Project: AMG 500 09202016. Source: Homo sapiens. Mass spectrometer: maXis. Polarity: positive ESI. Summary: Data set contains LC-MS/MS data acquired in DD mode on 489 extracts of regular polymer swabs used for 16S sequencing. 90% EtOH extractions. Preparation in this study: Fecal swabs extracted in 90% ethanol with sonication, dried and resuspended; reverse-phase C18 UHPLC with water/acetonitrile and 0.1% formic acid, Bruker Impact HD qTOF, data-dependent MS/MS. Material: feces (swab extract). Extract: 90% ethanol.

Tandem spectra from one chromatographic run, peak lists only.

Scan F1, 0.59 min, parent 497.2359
strong (>30%): 495.241 497.236
medium (5-30%): 437.235
weak (<5%): 438.236

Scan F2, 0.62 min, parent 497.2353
strong (>30%): 495.240 497.235
medium (5-30%): 437.235
weak (<5%): 438.241

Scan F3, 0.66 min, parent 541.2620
strong (>30%): 539.269 541.260
medium (5-30%): 481.264
weak (<5%): 371.240 394.810 482.257 507.502 539.196

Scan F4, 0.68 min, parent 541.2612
strong (>30%): 539.267 541.261
medium (5-30%): 481.262
weak (<5%): 482.260 497.230

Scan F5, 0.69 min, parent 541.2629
strong (>30%): 539.269 541.264
medium (5-30%): 481.258
weak (<5%): 482.274

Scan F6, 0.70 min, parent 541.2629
strong (>30%): 539.267 541.263
medium (5-30%): 481.261
weak (<5%): 124.078 482.265

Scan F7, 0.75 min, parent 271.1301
strong (>30%): 271.131
medium (5-30%): 126.044 161.065 163.032 189.044 207.054 247.035 249.115 251.076
weak (<5%): 84.960 90.949 101.104 137.009 152.073 154.998 157.070 157.108 161.015 163.981 165.033 174.078 176.153 181.048 183.079 227.111 252.083 256.116 269.203

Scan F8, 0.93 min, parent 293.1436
strong (>30%): 293.144
medium (5-30%): 163.029 181.041 207.055 233.069 251.081 277.090
weak (<5%): 89.063 100.989 118.986 139.047 149.109 151.029 151.938 160.078 166.084 176.098 183.074 185.032 189.038 192.072 223.040 225.062 227.063 231.052 245.968 259.085 271.133

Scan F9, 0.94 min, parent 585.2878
strong (>30%): 583.295 585.290
medium (5-30%): 525.286

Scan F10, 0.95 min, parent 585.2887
strong (>30%): 583.293 585.288
medium (5-30%): 525.291

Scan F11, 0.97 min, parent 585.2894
strong (>30%): 583.294 585.289
medium (5-30%): 525.287

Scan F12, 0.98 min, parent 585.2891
strong (>30%): 583.292 585.288
medium (5-30%): 525.287
weak (<5%): 526.298

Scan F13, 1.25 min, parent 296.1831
strong (>30%): 89.059 133.085
medium (5-30%): 80.054 87.042 88.939 89.120 102.070 107.064 111.072 124.081 129.101 131.069 131.945 134.033 142.089 146.094 150.067 155.105 177.110 178.112 179.113 209.046 211.200 221.135 222.143 263.175 272.090 280.238

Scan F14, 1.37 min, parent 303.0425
strong (>30%): 166.977 184.991 195.011 238.993 257.014 274.012 275.019 280.026
medium (5-30%): 136.078 138.985 148.968 168.979 170.973 178.974 195.039 208.983 212.986 213.020 216.979 219.092 220.986 223.025 225.999 236.995 239.999 261.010 262.008 270.154

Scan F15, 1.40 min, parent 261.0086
strong (>30%): 84.079 120.053 131.945 132.098 146.118 147.046 157.971 162.968 171.091 182.999 183.982 191.982 204.937 212.144 215.976 218.976 229.000 229.978 235.026 238.000 238.998 241.142 249.046 256.007 257.009 259.111
medium (5-30%): 154.986 208.974

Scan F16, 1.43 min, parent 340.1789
strong (>30%): 340.181
medium (5-30%): 83.049 83.086 84.079 133.087 134.062 137.045 141.101 141.963 150.015 177.112 179.093 181.041 187.029 196.856 202.058 205.015 246.129 269.866 280.992 312.670 331.218
weak (<5%): 86.094 108.046 180.029 191.128 209.189 241.038

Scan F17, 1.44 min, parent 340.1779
strong (>30%): 340.179
medium (5-30%): 89.060 133.087 338.199
weak (<5%): 90.055 101.107 136.056 143.073 147.038 157.079 177.107 183.122 188.025 193.120 194.004 205.021 211.042 219.084 267.052 284.854 292.023 298.921 306.206 313.204 320.121 323.146 329.053 338.670

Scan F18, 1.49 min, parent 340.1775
strong (>30%): 340.178
medium (5-30%): 89.060 133.086 338.181
weak (<5%): 80.053 87.041 121.105 122.059 127.122 133.050 138.097 139.039 149.093 160.992 161.076 175.098 181.051 181.091 183.035 201.121 211.099 217.192 246.127 264.125 267.865 279.161 289.157 337.680

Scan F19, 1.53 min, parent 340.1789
strong (>30%): 340.177
medium (5-30%): 89.061 133.085
weak (<5%): 101.102 130.984 134.061 144.077 155.068 165.023 167.156 178.124 197.081 210.114 222.015 263.009 270.118 274.117 288.197 289.139 293.068 294.127 306.123 311.176 313.010 331.205 332.220 333.895 338.181

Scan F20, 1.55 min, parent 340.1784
strong (>30%): 340.177
medium (5-30%): 133.084
weak (<5%): 89.061 90.058 132.958 149.987 150.008 156.154 179.104 182.036 197.109 199.120 207.049 207.090 221.132 222.112 226.062 230.061 232.119 233.016 235.075 239.151 252.080 260.931 275.859 292.875 338.183 338.670

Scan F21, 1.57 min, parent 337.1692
strong (>30%): 337.169
medium (5-30%): 80.047 86.093 89.061 103.042 118.073 133.089 144.078 148.052 161.062 177.108 183.080 187.019 188.038 190.044 193.034 207.057 208.047 233.073 251.079 258.920 262.116 265.897 271.128 277.102 294.195 296.841 315.156

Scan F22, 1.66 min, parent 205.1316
strong (>30%): 205.132
medium (5-30%): 120.082 127.020 146.062

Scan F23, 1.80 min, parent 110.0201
strong (>30%): 87.005 96.010
medium (5-30%): 84.954 88.005 95.013 97.010 99.010 99.948 100.956 103.995 105.016
weak (<5%): 87.051

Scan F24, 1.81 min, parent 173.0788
strong (>30%): 173.078
medium (5-30%): 84.961 102.946 107.951 122.024 130.942 131.929 132.005 145.976 148.978 149.964 150.011 151.874 154.946

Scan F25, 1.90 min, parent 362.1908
strong (>30%): 89.058 362.190
medium (5-30%): 79.051 80.054 84.088 102.053 129.970 137.055 144.076 153.013 161.049 164.103 209.007 213.073 239.062 293.143 299.114 299.270 300.206 302.202 305.126 327.750 334.115 337.664 343.186 347.736 359.680 360.237

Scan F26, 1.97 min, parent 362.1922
strong (>30%): 362.193
medium (5-30%): 89.058 124.082 136.076 144.086 191.026 323.887 360.262
weak (<5%): 102.953 130.086 131.084 133.968 134.087 150.937 197.009 223.142 236.105 251.078 258.037 266.167 275.887 287.969 304.162 320.896 333.156 343.866 357.230 360.185

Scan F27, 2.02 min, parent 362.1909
strong (>30%): 362.191
medium (5-30%): 89.059 133.085 299.112
weak (<5%): 86.098 102.070 158.997 166.090 175.093 180.137 181.038 195.977 210.120 211.113 230.067 232.115 269.147 294.040 296.886 298.127 302.265 307.327 313.916 331.294 339.222 359.689 360.178 360.220

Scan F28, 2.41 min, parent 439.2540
strong (>30%): 89.059 133.085 144.077 177.112
medium (5-30%): 87.042 90.063 102.066 124.082 131.070 146.098 155.098 166.090 168.102 175.096 188.102 210.112 221.138 283.177 437.230
weak (<5%): 134.087 178.109 199.091 221.040 239.149 272.086 284.178 375.196 437.276

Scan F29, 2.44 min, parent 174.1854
strong (>30%): 174.182
medium (5-30%): 103.052 106.966 113.939 133.065 150.020

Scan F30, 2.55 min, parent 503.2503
strong (>30%): 503.250
medium (5-30%): 89.059 114.101 131.130 137.059 161.062 181.066 210.067 221.063 253.087 267.102 285.112 327.121
weak (<5%): 87.046 138.061 177.109 191.069 211.075 219.063 225.093 227.107 238.066 239.065 254.091 286.117 328.121 345.131 501.226
